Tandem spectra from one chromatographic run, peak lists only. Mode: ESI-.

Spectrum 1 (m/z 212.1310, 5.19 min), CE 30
92.0493 [31] 136.0427 [22] 141.0005 [30] 146.0965 [50] 148.1121 [100] 156.0115 [22]

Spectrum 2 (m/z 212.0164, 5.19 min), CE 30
92.0493 [30] 134.0270 [6] 136.0426 [23] 141.0005 [34] 146.0965 [48] 148.1122 [100] 156.0118 [22]

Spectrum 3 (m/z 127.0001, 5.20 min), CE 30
80.6726 [90] 83.8258 [100]

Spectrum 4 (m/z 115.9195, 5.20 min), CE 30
74.9349 [16] 83.0363 [15] 89.0132 [91] 109.8659 [16] 115.9196 [100]

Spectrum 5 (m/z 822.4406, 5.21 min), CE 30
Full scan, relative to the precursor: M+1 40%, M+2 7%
78.9578 [100] 99.9247 [26] 100.9323 [8] 114.9482 [15] 115.9197 [14] 141.9594 [41] 163.8965 [8] 164.9048 [7] 178.8834 [19] 179.8916 [59] 180.8988 [7] 181.9074 [15] 196.8944 [66] 204.9236 [15] 205.9306 [6] 239.2377 [70] 267.2687 [16] 303.2337 [43] 375.2315 [53] 393.2439 [7] 403.2613 [24] 459.1638 [15] 460.1705 [17] 502.2032 [40] 735.5324 [7] 762.3964 [55] 804.4335 [17] 822.4373 [87]

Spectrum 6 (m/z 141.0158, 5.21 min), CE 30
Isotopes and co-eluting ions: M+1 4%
71.6852 [91] 73.7465 [95] 102.2673 [100]

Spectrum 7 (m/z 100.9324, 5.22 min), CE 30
82.9431 [1] 100.9324 [100]

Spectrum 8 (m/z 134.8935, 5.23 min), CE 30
99.9243 [1] 134.8936 [100]

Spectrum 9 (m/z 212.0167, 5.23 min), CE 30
92.0493 [32] 136.0427 [22] 141.0005 [31] 146.0965 [48] 148.1122 [100] 156.0118 [21]

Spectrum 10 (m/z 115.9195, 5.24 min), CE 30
89.0132 [20] 96.0496 [8] 99.9241 [12] 115.9197 [100]

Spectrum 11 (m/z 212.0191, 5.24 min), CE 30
92.0493 [27] 134.0268 [6] 136.0426 [21] 141.0004 [31] 146.0965 [47] 148.1122 [100] 156.0116 [21]

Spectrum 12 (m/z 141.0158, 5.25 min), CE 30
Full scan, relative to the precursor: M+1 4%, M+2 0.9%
118.9336 [56] 141.0189 [100]

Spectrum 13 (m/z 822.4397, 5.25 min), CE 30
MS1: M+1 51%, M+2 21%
78.9577 [49] 99.9247 [14] 114.9478 [6] 115.9191 [8] 141.9594 [23] 178.8842 [4] 179.8911 [25] 180.8992 [3] 196.8943 [39] 239.2370 [25] 303.2326 [23] 375.2312 [39] 393.2446 [3] 403.2592 [3] 459.1631 [7] 460.1698 [7] 460.5080 [3] 475.1606 [3] 483.1287 [4] 502.2045 [30] 536.2097 [4] 720.4966 [6] 731.8615 [3] 735.5173 [4] 762.3998 [38] 779.3901 [3] 804.4288 [35] 822.4373 [100]

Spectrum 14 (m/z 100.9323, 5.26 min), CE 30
99.9246 [80] 100.9324 [100]

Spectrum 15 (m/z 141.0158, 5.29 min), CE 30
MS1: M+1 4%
85.4021 [48] 91.8976 [43] 103.6442 [46] 122.2743 [41] 141.0197 [100]

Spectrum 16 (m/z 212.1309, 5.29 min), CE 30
92.0494 [31] 136.0427 [20] 141.0005 [30] 146.0964 [46] 148.1122 [100] 156.0112 [19]

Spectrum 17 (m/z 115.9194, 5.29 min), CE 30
79.9325 [7] 89.0133 [17] 99.9248 [16] 115.9196 [100]

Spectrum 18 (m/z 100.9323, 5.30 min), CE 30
84.0786 [1] 100.9323 [100]

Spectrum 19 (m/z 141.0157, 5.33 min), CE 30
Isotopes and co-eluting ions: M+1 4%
104.2699 [20] 141.0195 [100]

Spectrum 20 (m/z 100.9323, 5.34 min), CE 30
87.0080 [1] 100.9324 [100]

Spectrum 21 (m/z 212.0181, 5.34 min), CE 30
92.0493 [27] 134.0267 [6] 136.0426 [23] 141.0004 [30] 146.0966 [47] 148.1122 [100] 156.0114 [23]

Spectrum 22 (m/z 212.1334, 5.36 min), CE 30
92.0494 [30] 136.0425 [21] 141.0005 [28] 146.0966 [44] 148.1121 [100] 156.0116 [20]

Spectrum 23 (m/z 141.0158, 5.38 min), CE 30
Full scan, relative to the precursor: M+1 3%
141.0192 [100] 141.0446 [39]

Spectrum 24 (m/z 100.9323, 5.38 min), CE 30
73.2300 [1] 100.9323 [100]

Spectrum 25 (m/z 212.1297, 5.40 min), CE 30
92.0493 [27] 134.0267 [5] 136.0428 [20] 141.0003 [28] 146.0965 [42] 148.1121 [100] 156.0113 [19]

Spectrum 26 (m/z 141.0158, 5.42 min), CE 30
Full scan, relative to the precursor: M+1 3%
93.7854 [43] 93.7925 [47] 119.7482 [45] 141.0191 [100]

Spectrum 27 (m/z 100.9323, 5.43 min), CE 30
74.0223 [1] 75.0310 [1] 100.9323 [100]

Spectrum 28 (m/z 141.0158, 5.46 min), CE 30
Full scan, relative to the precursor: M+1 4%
73.0912 [43] 85.2026 [38] 141.0195 [100]

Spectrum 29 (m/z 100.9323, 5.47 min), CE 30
99.9246 [82] 100.9324 [100]

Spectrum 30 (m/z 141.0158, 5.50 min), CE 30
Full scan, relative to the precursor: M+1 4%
114.0091 [21] 136.8270 [18] 141.0193 [100]

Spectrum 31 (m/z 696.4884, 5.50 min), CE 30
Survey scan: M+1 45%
100.9324 [32] 115.9195 [100] 158.9745 [48]

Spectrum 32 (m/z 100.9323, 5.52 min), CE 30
71.1198 [1] 73.8431 [1] 90.1583 [1] 90.5014 [1] 100.9323 [100]

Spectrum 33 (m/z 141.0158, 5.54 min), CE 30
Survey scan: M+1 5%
74.8583 [37] 77.6115 [43] 141.0195 [100]

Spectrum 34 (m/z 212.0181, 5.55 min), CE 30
92.0493 [29] 136.0426 [19] 141.0002 [26] 146.0964 [44] 148.1121 [100] 156.0116 [20] 212.0150 [5]

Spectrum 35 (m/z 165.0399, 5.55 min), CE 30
149.0085 [100] 165.0400 [31]

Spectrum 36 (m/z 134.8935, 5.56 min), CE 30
87.9889 [1] 99.9248 [2] 134.8936 [100]

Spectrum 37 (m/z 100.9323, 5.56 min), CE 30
82.5733 [1] 100.9324 [100]

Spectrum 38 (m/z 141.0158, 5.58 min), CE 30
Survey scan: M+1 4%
84.5742 [52] 88.9853 [71] 141.0196 [100]

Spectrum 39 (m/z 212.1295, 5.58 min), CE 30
92.0493 [28] 134.0267 [6] 136.0427 [19] 141.0005 [29] 146.0965 [46] 148.1122 [100] 156.0115 [21]

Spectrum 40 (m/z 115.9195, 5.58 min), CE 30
85.9647 [9] 89.0132 [42] 99.9245 [17] 115.9197 [100]

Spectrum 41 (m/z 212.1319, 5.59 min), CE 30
92.0494 [27] 136.0425 [22] 141.0004 [26] 146.0965 [41] 148.1121 [100] 156.0114 [20]

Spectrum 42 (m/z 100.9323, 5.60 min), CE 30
99.9045 [1] 99.9246 [73] 100.9323 [100]

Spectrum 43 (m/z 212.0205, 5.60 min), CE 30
92.0494 [31] 134.0271 [7] 136.0428 [23] 141.0005 [31] 146.0965 [43] 148.1122 [100] 156.0115 [19]

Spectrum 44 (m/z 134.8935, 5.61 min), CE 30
99.9242 [3] 99.9650 [1] 134.8935 [100]

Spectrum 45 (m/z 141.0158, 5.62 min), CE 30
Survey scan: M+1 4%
71.6188 [26] 106.6866 [25] 141.0192 [100]

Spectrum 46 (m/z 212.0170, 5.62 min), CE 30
92.0493 [31] 134.0271 [6] 136.0428 [24] 141.0005 [29] 146.0964 [52] 148.1122 [100] 156.0114 [22]

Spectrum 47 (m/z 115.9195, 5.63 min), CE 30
89.0131 [42] 99.9241 [13] 115.9198 [100]

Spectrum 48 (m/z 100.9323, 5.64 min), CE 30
99.9246 [74] 100.9324 [100]

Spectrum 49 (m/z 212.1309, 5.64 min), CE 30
92.0493 [31] 134.0270 [5] 136.0426 [21] 141.0004 [29] 146.0965 [46] 148.1121 [100] 156.0114 [23]

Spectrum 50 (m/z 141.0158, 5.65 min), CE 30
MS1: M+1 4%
102.3761 [21] 127.1540 [22] 141.0196 [100]

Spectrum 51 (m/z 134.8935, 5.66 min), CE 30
99.9246 [2] 134.8935 [100]

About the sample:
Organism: Homo sapiens
Mass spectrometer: Thermo Q Exactive HF hybrid Orbitrap
Study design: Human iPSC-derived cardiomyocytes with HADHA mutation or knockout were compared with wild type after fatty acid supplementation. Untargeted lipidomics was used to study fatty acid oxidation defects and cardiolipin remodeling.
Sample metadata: mass range: lowmz; method: reversed phase C18, negative mode; treatment: fatty acid supplementation; time: 12 days; material: iPSC-derived cardiomyocytes; genotype: HADHA mutant
Project: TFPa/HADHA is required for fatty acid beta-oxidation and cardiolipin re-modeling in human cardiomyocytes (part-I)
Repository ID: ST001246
